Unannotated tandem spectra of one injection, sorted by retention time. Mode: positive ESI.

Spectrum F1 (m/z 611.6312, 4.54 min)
m/e | Rel. Int.
:-: | :-:
120.0791 | 56
128.1061 | 22
129.0998 | 59
136.0730 | 49
147.1099 | 20
169.0959 | 14
173.1253 | 100
201.1198 | 27
226.1530 | 17
260.1911 | 31

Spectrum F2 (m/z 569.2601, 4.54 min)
m/e | Rel. Int.
:-: | :-:
110.0690 | 66
120.0776 | 41
129.0995 | 38
136.0724 | 62
183.1046 | 26
201.1175 | 30
226.1463 | 23
235.1145 | 24
237.1186 | 100
265.1131 | 35

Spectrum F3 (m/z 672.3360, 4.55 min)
m/e | Rel. Int.
:-: | :-:
110.0671 | 48
120.0792 | 51
129.0984 | 100
155.0779 | 53
173.1242 | 48
185.0841 | 54
199.0993 | 43
201.1197 | 77
244.1619 | 87
273.1132 | 54

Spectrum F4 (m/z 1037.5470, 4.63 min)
m/e | Rel. Int.
:-: | :-:
129.0985 | 44
141.1039 | 34
204.0865 | 34
335.1844 | 40
344.1581 | 52
362.1776 | 43
577.3083 | 50
591.2851 | 34
1035.5485 | 36
1037.5466 | 100

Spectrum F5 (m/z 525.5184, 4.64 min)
m/e | Rel. Int.
:-: | :-:
112.0826 | 20
120.0772 | 100
129.0995 | 45
162.0900 | 16
175.1146 | 20
187.1031 | 17
207.1088 | 67
215.1344 | 32
226.1485 | 26
235.1035 | 20

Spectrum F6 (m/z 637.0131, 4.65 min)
m/e | Rel. Int.
:-: | :-:
129.0978 | 53
141.0623 | 56
143.0772 | 66
212.0980 | 75
214.1138 | 90
285.1500 | 75
311.1653 | 54
315.1942 | 46
356.1836 | 100
427.2199 | 55

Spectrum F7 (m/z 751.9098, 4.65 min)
m/e | Rel. Int.
:-: | :-:
110.0695 | 29
129.0993 | 48
185.1607 | 85
199.1036 | 24
201.1177 | 39
213.1541 | 100
227.1001 | 34
279.1267 | 42
589.2986 | 25
589.8024 | 29

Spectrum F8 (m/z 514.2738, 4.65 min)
m/e | Rel. Int.
:-: | :-:
104.0469 | 29
110.0672 | 31
129.0998 | 100
143.0780 | 44
147.1106 | 33
185.0867 | 46
191.0821 | 47
201.1175 | 36
213.0816 | 46
357.1850 | 30

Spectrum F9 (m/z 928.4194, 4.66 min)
m/e | Rel. Int.
:-: | :-:
129.1006 | 58
227.0630 | 50
235.1050 | 50
245.0717 | 100
334.1315 | 52
359.1144 | 57
374.1125 | 69
577.2117 | 82
676.2787 | 49
765.3716 | 64

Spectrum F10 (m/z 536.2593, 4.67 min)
m/e | Rel. Int.
:-: | :-:
120.0757 | 37
129.0965 | 13
130.0599 | 13
206.0913 | 50
233.1548 | 14
248.1507 | 23
251.1118 | 100
252.1148 | 17
279.1057 | 23
446.2439 | 60

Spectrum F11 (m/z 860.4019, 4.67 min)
m/e | Rel. Int.
:-: | :-:
129.0970 | 53
136.0689 | 35
199.1027 | 35
226.1432 | 39
415.1691 | 54
426.1831 | 44
487.2397 | 74
577.7717 | 76
578.2654 | 100
616.2702 | 53

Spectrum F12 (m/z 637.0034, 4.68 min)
m/e | Rel. Int.
:-: | :-:
120.0758 | 72
129.0974 | 100
136.0680 | 54
141.0592 | 55
167.0732 | 47
212.0937 | 56
214.1100 | 99
285.1452 | 65
356.1773 | 69
427.2136 | 91

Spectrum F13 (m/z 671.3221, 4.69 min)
m/e | Rel. Int.
:-: | :-:
120.0761 | 100
129.0954 | 91
136.0689 | 49
147.1053 | 36
177.0940 | 69
181.0901 | 50
199.0988 | 48
294.1686 | 42
429.2273 | 90
516.2542 | 43

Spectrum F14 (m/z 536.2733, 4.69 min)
m/e | Rel. Int.
:-: | :-:
104.0504 | 16
120.0783 | 60
181.0933 | 13
206.0961 | 46
248.1562 | 33
251.1172 | 100
252.1191 | 14
279.1109 | 16
349.2018 | 12
446.2527 | 50

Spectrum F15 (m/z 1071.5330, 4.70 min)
m/e | Rel. Int.
:-: | :-:
251.1152 | 10
279.1098 | 17
428.2418 | 9
446.2519 | 77
447.2537 | 12
461.2112 | 9
479.2186 | 6
593.3202 | 12
680.3444 | 7
1071.5326 | 100

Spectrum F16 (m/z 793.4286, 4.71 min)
m/e | Rel. Int.
:-: | :-:
129.0994 | 100
136.0730 | 75
167.0806 | 40
199.1019 | 37
200.0945 | 43
201.1189 | 41
212.0964 | 42
226.1512 | 48
229.1143 | 42
430.2211 | 42

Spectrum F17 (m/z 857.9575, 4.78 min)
m/e | Rel. Int.
:-: | :-:
129.1007 | 32
136.0737 | 35
159.0915 | 38
229.1557 | 54
412.1782 | 39
497.2792 | 100
498.2852 | 34
568.3204 | 50
667.3871 | 37
768.4354 | 70

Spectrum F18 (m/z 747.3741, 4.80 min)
m/e | Rel. Int.
:-: | :-:
159.0712 | 54
173.0857 | 62
258.1351 | 48
313.1393 | 73
341.1690 | 63
359.1790 | 71
394.1920 | 50
412.2032 | 84
430.2124 | 100
543.2891 | 80

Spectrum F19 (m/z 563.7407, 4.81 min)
m/e | Rel. Int.
:-: | :-:
110.0669 | 38
120.0753 | 27
136.0701 | 27
166.0554 | 22
174.0860 | 24
192.0954 | 20
235.1100 | 35
237.1135 | 100
238.1196 | 24
265.1069 | 20

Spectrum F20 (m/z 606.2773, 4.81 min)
m/e | Rel. Int.
:-: | :-:
110.0668 | 62
120.0766 | 39
129.0961 | 100
136.0694 | 46
159.0818 | 23
201.1143 | 21
213.0765 | 21
235.1091 | 43
237.1154 | 47
265.1109 | 18

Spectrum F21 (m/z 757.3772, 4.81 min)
m/e | Rel. Int.
:-: | :-:
129.0956 | 33
173.0491 | 21
174.0521 | 22
213.0810 | 22
226.1465 | 22
289.0729 | 49
346.0934 | 100
431.1808 | 26
459.1727 | 38
757.3800 | 25

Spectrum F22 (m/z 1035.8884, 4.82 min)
m/e | Rel. Int.
:-: | :-:
388.0839 | 75
473.1699 | 34
501.1633 | 81
502.1655 | 21
572.1978 | 100
573.2006 | 30
643.2318 | 77
644.2351 | 23
756.3120 | 27
1035.8893 | 28

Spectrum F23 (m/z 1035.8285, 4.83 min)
m/e | Rel. Int.
:-: | :-:
231.0373 | 26
273.0442 | 26
388.0609 | 82
473.1406 | 41
501.1340 | 94
572.1635 | 100
573.1680 | 29
643.1935 | 75
644.1987 | 23
756.2673 | 38

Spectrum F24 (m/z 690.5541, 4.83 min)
m/e | Rel. Int.
:-: | :-:
120.0681 | 42
129.0895 | 56
157.1179 | 37
158.0290 | 91
185.1102 | 58
203.0468 | 36
231.0369 | 94
256.1409 | 100
273.0461 | 54
388.0603 | 84

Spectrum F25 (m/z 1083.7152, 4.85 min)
m/e | Rel. Int.
:-: | :-:
129.0867 | 54
136.0616 | 100
207.0902 | 56
235.0859 | 75
364.1125 | 73
549.2442 | 31
550.2491 | 31
736.2999 | 32
864.3265 | 43
1083.7179 | 41

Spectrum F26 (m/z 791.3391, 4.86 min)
m/e | Rel. Int.
:-: | :-:
110.0588 | 20
129.0888 | 43
159.0739 | 34
166.0427 | 44
209.1176 | 22
220.0854 | 19
237.1096 | 100
350.1834 | 34
451.2199 | 29
659.2784 | 39

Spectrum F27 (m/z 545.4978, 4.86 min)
m/e | Rel. Int.
:-: | :-:
110.0576 | 41
129.0878 | 76
132.0662 | 36
159.0749 | 99
160.0776 | 28
166.0436 | 45
170.0427 | 28
186.1045 | 54
220.0844 | 43
237.1098 | 100

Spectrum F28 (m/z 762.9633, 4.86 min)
m/e | Rel. Int.
:-: | :-:
120.0675 | 100
129.0880 | 41
136.0599 | 28
201.1038 | 30
213.0640 | 41
267.1220 | 76
268.1263 | 35
284.0969 | 28
295.1104 | 39
471.2885 | 28

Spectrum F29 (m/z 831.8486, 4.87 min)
m/e | Rel. Int.
:-: | :-:
120.0689 | 30
129.0883 | 100
159.0728 | 40
201.1021 | 34
220.0843 | 65
237.1091 | 37
458.1885 | 33
659.2783 | 50
660.2763 | 36
758.3332 | 36

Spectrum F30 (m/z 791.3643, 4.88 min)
m/e | Rel. Int.
:-: | :-:
129.0926 | 31
159.0789 | 25
166.0485 | 38
209.1247 | 18
220.0920 | 22
237.1173 | 100
350.1924 | 33
451.2323 | 23
659.2986 | 50
660.3006 | 17

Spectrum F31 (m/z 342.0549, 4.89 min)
m/e | Rel. Int.
:-: | :-:
168.0565 | 20
176.0137 | 16
203.0218 | 55
205.0195 | 12
289.0775 | 14
297.0362 | 20
324.0459 | 100
325.0484 | 16
326.0440 | 17
342.0556 | 26

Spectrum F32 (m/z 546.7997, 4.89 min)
m/e | Rel. Int.
:-: | :-:
120.0718 | 45
124.0700 | 43
129.0924 | 45
133.0766 | 100
136.0650 | 42
144.0649 | 72
159.0780 | 47
177.0988 | 93
201.1066 | 40
237.1140 | 62

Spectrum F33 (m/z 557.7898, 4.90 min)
m/e | Rel. Int.
:-: | :-:
110.0615 | 58
120.0711 | 68
129.0909 | 99
136.0642 | 63
144.0667 | 69
159.0775 | 87
183.0986 | 100
258.1278 | 62
345.1959 | 78
416.2292 | 95

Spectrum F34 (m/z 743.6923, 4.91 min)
m/e | Rel. Int.
:-: | :-:
129.0959 | 28
131.0741 | 29
159.0699 | 54
173.0830 | 26
186.1139 | 33
258.1313 | 33
341.1642 | 26
412.1981 | 33
659.3134 | 100
660.3157 | 32

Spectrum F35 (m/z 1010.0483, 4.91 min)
m/e | Rel. Int.
:-: | :-:
231.0491 | 69
273.0571 | 34
343.1894 | 51
388.0786 | 92
473.1656 | 42
501.1568 | 100
502.1569 | 32
572.1897 | 91
643.2232 | 53
644.2253 | 33

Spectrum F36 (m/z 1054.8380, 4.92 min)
m/e | Rel. Int.
:-: | :-:
110.0630 | 24
166.0518 | 41
237.1223 | 100
238.1244 | 17
244.0788 | 16
350.2007 | 91
352.1845 | 23
451.2429 | 51
659.3090 | 19
1054.8438 | 24

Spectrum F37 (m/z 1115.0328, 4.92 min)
m/e | Rel. Int.
:-: | :-:
129.0970 | 18
175.1096 | 23
331.1448 | 29
394.1927 | 19
412.1945 | 31
416.2369 | 24
430.2076 | 36
444.2198 | 21
543.2876 | 37
1115.0347 | 100

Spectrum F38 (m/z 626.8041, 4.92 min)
m/e | Rel. Int.
:-: | :-:
110.0650 | 20
129.0954 | 43
159.0853 | 13
183.1020 | 14
201.1101 | 14
209.0826 | 12
541.9849 | 19
622.9971 | 17
624.0023 | 100
625.0033 | 15

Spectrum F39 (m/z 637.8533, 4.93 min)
m/e | Rel. Int.
:-: | :-:
136.0725 | 17
171.1449 | 11
175.1150 | 12
199.1385 | 12
199.1762 | 66
200.1788 | 11
227.1704 | 100
228.1742 | 11
256.1392 | 10
326.2366 | 26

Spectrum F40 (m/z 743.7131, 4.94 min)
m/e | Rel. Int.
:-: | :-:
129.0988 | 35
131.0780 | 37
159.0757 | 40
173.0877 | 35
186.1189 | 53
201.1185 | 28
258.1383 | 31
313.1421 | 28
359.1865 | 32
659.3336 | 100

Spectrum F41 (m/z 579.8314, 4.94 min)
m/e | Rel. Int.
:-: | :-:
110.0674 | 14
120.0771 | 16
129.0980 | 26
133.0829 | 100
144.0735 | 48
166.0855 | 35
177.1078 | 58
188.1001 | 16
210.1133 | 17
221.1331 | 21

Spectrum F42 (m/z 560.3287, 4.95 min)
m/e | Rel. Int.
:-: | :-:
102.0635 | 39
110.0694 | 38
120.0778 | 50
124.0778 | 42
129.0987 | 36
133.0837 | 100
155.0965 | 25
171.1073 | 28
175.1131 | 27
177.1087 | 27

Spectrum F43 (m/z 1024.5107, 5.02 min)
m/e | Rel. Int.
:-: | :-:
120.0804 | 64
175.1193 | 73
473.1643 | 58
544.2037 | 84
642.2029 | 58
843.3555 | 70
844.3629 | 57
858.4794 | 100
956.4296 | 63
1024.5145 | 72

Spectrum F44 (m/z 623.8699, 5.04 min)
m/e | Rel. Int.
:-: | :-:
133.0856 | 8
144.0762 | 4
177.1122 | 7
475.9915 | 3
477.9892 | 5
540.0053 | 12
558.0159 | 5
622.0292 | 100

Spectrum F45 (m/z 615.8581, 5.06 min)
m/e | Rel. Int.
:-: | :-:
102.0669 | 22
120.0801 | 29
129.1004 | 27
133.0850 | 100
144.0763 | 56
166.0904 | 16
177.1118 | 71
221.1365 | 23
349.2078 | 20
446.2606 | 32

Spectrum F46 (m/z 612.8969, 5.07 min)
m/e | Rel. Int.
:-: | :-:
110.0752 | 19
120.0832 | 55
129.1052 | 64
133.0892 | 100
136.0809 | 19
175.1228 | 16
177.1159 | 41
180.1076 | 27
207.1234 | 17
221.1437 | 28

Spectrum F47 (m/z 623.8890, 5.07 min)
m/e | Rel. Int.
:-: | :-:
478.0019 | 5
540.0220 | 12
558.0325 | 4
622.0489 | 100

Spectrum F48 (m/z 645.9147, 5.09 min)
m/e | Rel. Int.
:-: | :-:
129.1077 | 17
133.0919 | 100
136.0800 | 15
144.0833 | 62
155.1052 | 12
166.0981 | 28
177.1205 | 69
188.1116 | 11
210.1254 | 12
221.1487 | 30

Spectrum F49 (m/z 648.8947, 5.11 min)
m/e | Rel. Int.
:-: | :-:
120.0842 | 10
129.1079 | 18
133.0910 | 29
136.0788 | 14
144.0824 | 26
159.1012 | 6
166.0972 | 12
177.1200 | 11
185.1359 | 7
648.8939 | 100

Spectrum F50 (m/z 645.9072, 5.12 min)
m/e | Rel. Int.
:-: | :-:
102.0691 | 28
110.0757 | 26
120.0845 | 26
124.0839 | 26
129.1068 | 40
133.0904 | 100
136.0803 | 49
155.1044 | 27
177.1181 | 52
199.1295 | 26

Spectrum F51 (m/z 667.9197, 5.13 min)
m/e | Rel. Int.
:-: | :-:
133.0905 | 100
144.0819 | 81
155.1053 | 13
166.0954 | 47
177.1184 | 86
188.1094 | 34
210.1243 | 17
221.1463 | 30
232.1384 | 12
622.0515 | 19

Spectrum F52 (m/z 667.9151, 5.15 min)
m/e | Rel. Int.
:-: | :-:
129.1050 | 11
133.0888 | 100
144.0801 | 50
155.1032 | 13
166.0932 | 46
177.1156 | 68
188.1071 | 19
210.1209 | 11
221.1437 | 20
622.0468 | 32

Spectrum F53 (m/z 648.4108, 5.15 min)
m/e | Rel. Int.
:-: | :-:
102.0682 | 31
120.0836 | 13
124.0837 | 30
129.1052 | 23
133.0893 | 100
134.0929 | 18
136.0794 | 12
146.0963 | 12
155.1031 | 18
177.1164 | 36

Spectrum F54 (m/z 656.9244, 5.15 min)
m/e | Rel. Int.
:-: | :-:
102.0692 | 21
110.0735 | 19
120.0831 | 24
124.0829 | 17
129.1056 | 20
133.0883 | 100
144.0798 | 37
146.0981 | 19
177.1164 | 61
221.1445 | 19

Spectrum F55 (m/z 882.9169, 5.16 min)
m/e | Rel. Int.
:-: | :-:
231.0672 | 29
388.1096 | 93
473.2014 | 35
501.1963 | 93
502.1988 | 28
572.2349 | 100
573.2385 | 28
643.2743 | 67
644.2753 | 26
756.3600 | 27

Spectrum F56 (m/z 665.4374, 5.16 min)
m/e | Rel. Int.
:-: | :-:
102.0694 | 13
110.0736 | 15
120.0833 | 19
129.1051 | 35
133.0890 | 60
136.0795 | 19
177.1161 | 31
210.1217 | 16
221.1456 | 13
622.0457 | 100

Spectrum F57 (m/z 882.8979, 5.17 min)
m/e | Rel. Int.
:-: | :-:
158.0451 | 28
231.0626 | 55
273.0728 | 29
388.1012 | 95
473.1900 | 52
501.1855 | 100
572.2239 | 93
573.2222 | 35
643.2588 | 74
811.3087 | 31

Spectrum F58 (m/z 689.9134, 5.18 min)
m/e | Rel. Int.
:-: | :-:
133.0862 | 100
144.0771 | 65
155.1001 | 11
166.0905 | 45
175.0968 | 12
177.1123 | 89
188.1034 | 32
210.1175 | 11
221.1388 | 33
232.1307 | 9

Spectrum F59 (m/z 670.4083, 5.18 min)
m/e | Rel. Int.
:-: | :-:
102.0678 | 32
124.0812 | 22
129.1026 | 13
133.0860 | 100
146.0941 | 14
155.0983 | 21
173.1290 | 8
177.1122 | 54
201.1213 | 7
221.1415 | 8

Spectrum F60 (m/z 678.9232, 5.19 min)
m/e | Rel. Int.
:-: | :-:
102.0670 | 19
124.0800 | 16
133.0861 | 100
134.0885 | 8
144.0770 | 19
155.0993 | 21
166.0899 | 21
175.0974 | 7
177.1127 | 60
221.1394 | 19

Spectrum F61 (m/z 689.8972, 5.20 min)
m/e | Rel. Int.
:-: | :-:
124.0778 | 12
129.0991 | 15
133.0829 | 100
144.0736 | 62
155.0953 | 15
166.0869 | 42
177.1084 | 80
188.1005 | 17
210.1119 | 17
221.1345 | 29

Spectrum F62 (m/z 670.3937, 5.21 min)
m/e | Rel. Int.
:-: | :-:
110.0681 | 37
120.0786 | 35
129.0986 | 88
133.0828 | 100
136.0735 | 60
173.1250 | 77
177.1087 | 66
201.1185 | 38
240.1317 | 32
622.0159 | 69

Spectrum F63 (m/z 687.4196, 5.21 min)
m/e | Rel. Int.
:-: | :-:
102.0640 | 29
120.0762 | 30
129.0989 | 23
133.0825 | 100
136.0725 | 36
144.0748 | 25
159.0876 | 38
166.0851 | 28
177.1087 | 55
221.1336 | 38

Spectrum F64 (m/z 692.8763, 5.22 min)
m/e | Rel. Int.
:-: | :-:
102.0651 | 34
124.0775 | 18
129.0991 | 22
133.0829 | 100
146.0900 | 25
155.0960 | 33
177.1091 | 61
258.1035 | 15
357.1694 | 20
692.8743 | 27

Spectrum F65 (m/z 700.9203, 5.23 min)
m/e | Rel. Int.
:-: | :-:
102.0655 | 20
124.0771 | 18
131.0674 | 11
133.0834 | 100
144.0732 | 35
155.0965 | 17
166.0876 | 22
175.0913 | 13
177.1091 | 68
221.1345 | 25

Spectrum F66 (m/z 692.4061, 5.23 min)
m/e | Rel. Int.
:-: | :-:
102.0655 | 41
124.0778 | 22
129.1002 | 11
133.0831 | 100
134.0865 | 9
146.0905 | 26
155.0957 | 20
175.0926 | 9
177.1093 | 57
199.1185 | 17

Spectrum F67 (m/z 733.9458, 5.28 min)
m/e | Rel. Int.
:-: | :-:
102.0683 | 11
129.1030 | 13
133.0872 | 100
144.0778 | 65
166.0913 | 37
177.1140 | 76
188.1053 | 16
210.1185 | 13
221.1401 | 19
232.1307 | 14

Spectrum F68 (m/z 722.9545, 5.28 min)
m/e | Rel. Int.
:-: | :-:
102.0685 | 17
124.0821 | 22
129.1039 | 18
133.0875 | 100
136.0776 | 12
144.0776 | 18
155.1006 | 17
166.0921 | 13
177.1139 | 51
221.1411 | 19

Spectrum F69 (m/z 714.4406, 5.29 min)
m/e | Rel. Int.
:-: | :-:
102.0668 | 39
110.0714 | 39
120.0822 | 48
129.1033 | 100
133.0870 | 97
136.0776 | 66
149.0751 | 34
177.1136 | 39
187.1456 | 62
260.1105 | 71

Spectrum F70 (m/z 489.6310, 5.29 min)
m/e | Rel. Int.
:-: | :-:
102.0683 | 29
124.0815 | 15
133.0867 | 100
137.0640 | 16
144.0784 | 43
146.0945 | 29
166.0930 | 22
174.0750 | 31
177.1138 | 56
221.1413 | 18

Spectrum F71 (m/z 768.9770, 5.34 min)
m/e | Rel. Int.
:-: | :-:
120.0814 | 37
129.1031 | 100
136.0763 | 32
149.0750 | 13
187.1456 | 20
201.1249 | 17
215.1421 | 13
260.1085 | 37
373.1918 | 12
668.9094 | 14

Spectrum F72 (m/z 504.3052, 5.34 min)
m/e | Rel. Int.
:-: | :-:
102.0684 | 37
111.0728 | 5
124.0813 | 32
133.0866 | 100
134.0904 | 6
146.0931 | 13
155.1000 | 15
175.0986 | 7
177.1131 | 44
221.1407 | 7

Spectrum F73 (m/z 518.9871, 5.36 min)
m/e | Rel. Int.
:-: | :-:
102.0689 | 19
124.0819 | 22
133.0886 | 100
144.0790 | 59
166.0927 | 25
174.0764 | 14
177.1161 | 95
188.1069 | 22
210.1218 | 13
221.1442 | 17

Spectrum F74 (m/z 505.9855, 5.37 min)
m/e | Rel. Int.
:-: | :-:
102.0689 | 63
110.0734 | 7
111.0734 | 13
113.0609 | 6
120.0826 | 8
124.0829 | 25
133.0885 | 100
146.0982 | 11
155.1043 | 8
177.1156 | 43

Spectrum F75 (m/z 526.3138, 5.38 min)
m/e | Rel. Int.
:-: | :-:
102.0690 | 38
124.0824 | 32
133.0884 | 89
144.0800 | 37
146.0967 | 22
155.1023 | 19
166.0930 | 22
177.1158 | 100
221.1428 | 22
349.1924 | 13

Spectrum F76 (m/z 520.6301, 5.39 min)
m/e | Rel. Int.
:-: | :-:
102.0632 | 73
111.0697 | 7
117.0864 | 8
124.0758 | 24
133.0809 | 100
134.0845 | 7
146.0878 | 16
155.0928 | 15
177.1060 | 39
178.1092 | 8

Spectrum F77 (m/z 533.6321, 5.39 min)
m/e | Rel. Int.
:-: | :-:
102.0630 | 19
124.0753 | 17
133.0805 | 100
144.0710 | 47
146.0885 | 14
166.0834 | 24
174.0661 | 10
177.1057 | 74
188.0955 | 15
221.1299 | 17

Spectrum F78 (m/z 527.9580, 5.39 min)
m/e | Rel. Int.
:-: | :-:
102.0632 | 49
124.0754 | 34
133.0807 | 100
144.0711 | 27
146.0878 | 19
155.0924 | 10
166.0828 | 12
177.1055 | 60
221.1301 | 12
481.2426 | 9

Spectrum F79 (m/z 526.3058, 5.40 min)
m/e | Rel. Int.
:-: | :-:
102.0629 | 47
124.0755 | 37
133.0809 | 100
144.0703 | 22
146.0882 | 16
155.0928 | 15
166.0833 | 14
177.1052 | 51
221.1310 | 16
481.2440 | 13

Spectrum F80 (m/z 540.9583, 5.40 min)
m/e | Rel. Int.
:-: | :-:
133.0806 | 100
138.0263 | 19
144.0714 | 67
166.0831 | 62
174.0657 | 14
177.1056 | 97
188.0961 | 20
210.1083 | 17
221.1303 | 29
331.1624 | 14

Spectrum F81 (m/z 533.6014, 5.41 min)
m/e | Rel. Int.
:-: | :-:
102.0572 | 34
124.0693 | 24
133.0728 | 100
144.0634 | 13
146.0795 | 16
155.0845 | 17
175.0806 | 9
177.0954 | 57
199.1049 | 7
221.1177 | 10

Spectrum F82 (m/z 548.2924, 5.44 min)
m/e | Rel. Int.
:-: | :-:
102.0606 | 18
124.0727 | 19
133.0774 | 100
144.0665 | 39
146.0849 | 10
166.0789 | 29
177.1012 | 59
188.0920 | 19
221.1249 | 13
375.1725 | 10

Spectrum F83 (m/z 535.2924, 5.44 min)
m/e | Rel. Int.
:-: | :-:
102.0610 | 67
111.0650 | 7
124.0729 | 34
129.0949 | 6
133.0773 | 100
136.0673 | 6
146.0824 | 25
155.0891 | 14
177.1013 | 49
221.1220 | 6

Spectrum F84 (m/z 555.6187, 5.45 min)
m/e | Rel. Int.
:-: | :-:
102.0606 | 26
124.0725 | 23
133.0773 | 100
144.0668 | 30
146.0845 | 21
155.0887 | 11
166.0787 | 20
177.1007 | 64
188.0910 | 14
221.1239 | 19

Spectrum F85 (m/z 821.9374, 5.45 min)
m/e | Rel. Int.
:-: | :-:
129.0933 | 64
133.0769 | 100
136.0664 | 40
144.0673 | 29
155.0877 | 25
166.0773 | 29
177.1001 | 61
188.0907 | 29
201.1087 | 21
221.1243 | 23

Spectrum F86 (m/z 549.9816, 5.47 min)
m/e | Rel. Int.
:-: | :-:
102.0629 | 49
111.0683 | 8
113.0544 | 5
117.0869 | 6
124.0754 | 33
133.0807 | 100
134.0849 | 9
146.0881 | 24
155.0931 | 14
177.1057 | 48

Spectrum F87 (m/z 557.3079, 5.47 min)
m/e | Rel. Int.
:-: | :-:
102.0636 | 31
124.0762 | 41
133.0804 | 100
144.0719 | 30
146.0889 | 15
155.0926 | 18
166.0836 | 13
177.1061 | 71
221.1304 | 13
437.2223 | 10

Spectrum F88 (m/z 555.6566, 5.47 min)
m/e | Rel. Int.
:-: | :-:
102.0633 | 43
124.0769 | 37
133.0808 | 100
144.0708 | 26
146.0879 | 16
155.0932 | 19
166.0835 | 13
177.1055 | 70
349.1716 | 16
437.2215 | 16

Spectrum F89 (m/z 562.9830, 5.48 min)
m/e | Rel. Int.
:-: | :-:
102.0635 | 29
124.0764 | 22
133.0810 | 100
144.0717 | 23
146.0884 | 16
155.0936 | 12
166.0825 | 15
168.0981 | 7
177.1056 | 65
210.1073 | 10

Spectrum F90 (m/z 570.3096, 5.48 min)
m/e | Rel. Int.
:-: | :-:
102.0627 | 40
124.0750 | 40
133.0808 | 100
144.0714 | 37
146.0890 | 20
155.0936 | 18
166.0844 | 26
168.1005 | 11
177.1056 | 71
221.1307 | 19

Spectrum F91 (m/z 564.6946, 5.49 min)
m/e | Rel. Int.
:-: | :-:
102.0704 | 51
117.0933 | 5
124.0837 | 42
133.0898 | 100
134.0920 | 7
144.0789 | 5
146.0976 | 24
155.1037 | 14
177.1176 | 38
221.1463 | 7

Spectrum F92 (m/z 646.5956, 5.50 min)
m/e | Rel. Int.
:-: | :-:
110.0736 | 46
120.0838 | 58
129.1064 | 25
136.0799 | 100
147.1178 | 25
248.1683 | 44
266.1333 | 30
337.2090 | 26
446.2743 | 52
622.3137 | 38

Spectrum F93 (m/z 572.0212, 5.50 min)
m/e | Rel. Int.
:-: | :-:
102.0698 | 30
124.0837 | 23
133.0896 | 100
144.0807 | 14
146.0981 | 22
155.1032 | 17
166.0931 | 14
177.1174 | 43
221.1451 | 14
393.2220 | 8

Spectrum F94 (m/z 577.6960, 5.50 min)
m/e | Rel. Int.
:-: | :-:
102.0706 | 23
124.0850 | 16
133.0898 | 100
144.0810 | 44
146.0981 | 22
155.1034 | 14
166.0945 | 23
177.1173 | 76
188.1068 | 17
221.1450 | 25

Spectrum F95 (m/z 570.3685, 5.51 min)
m/e | Rel. Int.
:-: | :-:
102.0708 | 36
124.0843 | 28
133.0896 | 100
144.0812 | 24
146.0989 | 29
155.1037 | 22
166.0947 | 15
177.1172 | 54
221.1437 | 14
437.2487 | 15

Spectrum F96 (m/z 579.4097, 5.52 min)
m/e | Rel. Int.
:-: | :-:
102.0777 | 60
124.0935 | 37
133.0994 | 100
134.1018 | 9
144.0907 | 9
146.1084 | 21
155.1145 | 25
166.1070 | 10
177.1301 | 50
221.1605 | 8

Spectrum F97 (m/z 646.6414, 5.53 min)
m/e | Rel. Int.
:-: | :-:
110.0806 | 50
120.0923 | 38
129.1153 | 36
136.0899 | 100
147.1278 | 26
201.1073 | 26
209.1232 | 27
248.1850 | 33
365.2285 | 31
446.3067 | 50

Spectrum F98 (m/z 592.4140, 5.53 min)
m/e | Rel. Int.
:-: | :-:
102.0776 | 15
124.0936 | 22
133.0994 | 100
134.1022 | 10
144.0911 | 37
166.1075 | 26
177.1301 | 55
188.1233 | 20
221.1602 | 26
393.2479 | 11

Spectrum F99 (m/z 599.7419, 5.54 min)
m/e | Rel. Int.
:-: | :-:
133.0995 | 100
144.0914 | 81
166.1070 | 65
175.1126 | 13
177.1300 | 78
188.1222 | 30
210.1379 | 17
221.1610 | 32
232.1546 | 15
331.2061 | 12

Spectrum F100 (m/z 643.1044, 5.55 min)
m/e | Rel. Int.
:-: | :-:
110.0766 | 69
120.0861 | 77
129.1092 | 46
136.0826 | 100
173.1013 | 31
209.1137 | 48
248.1723 | 53
337.2177 | 40
446.2842 | 48
608.3118 | 32

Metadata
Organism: Homo sapiens
Acquired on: maXis
Preparation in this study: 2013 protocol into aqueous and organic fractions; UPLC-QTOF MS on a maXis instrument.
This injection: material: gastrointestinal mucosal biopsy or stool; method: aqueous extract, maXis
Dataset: Human dataset
Tags: Human, Gastrointestinal tract
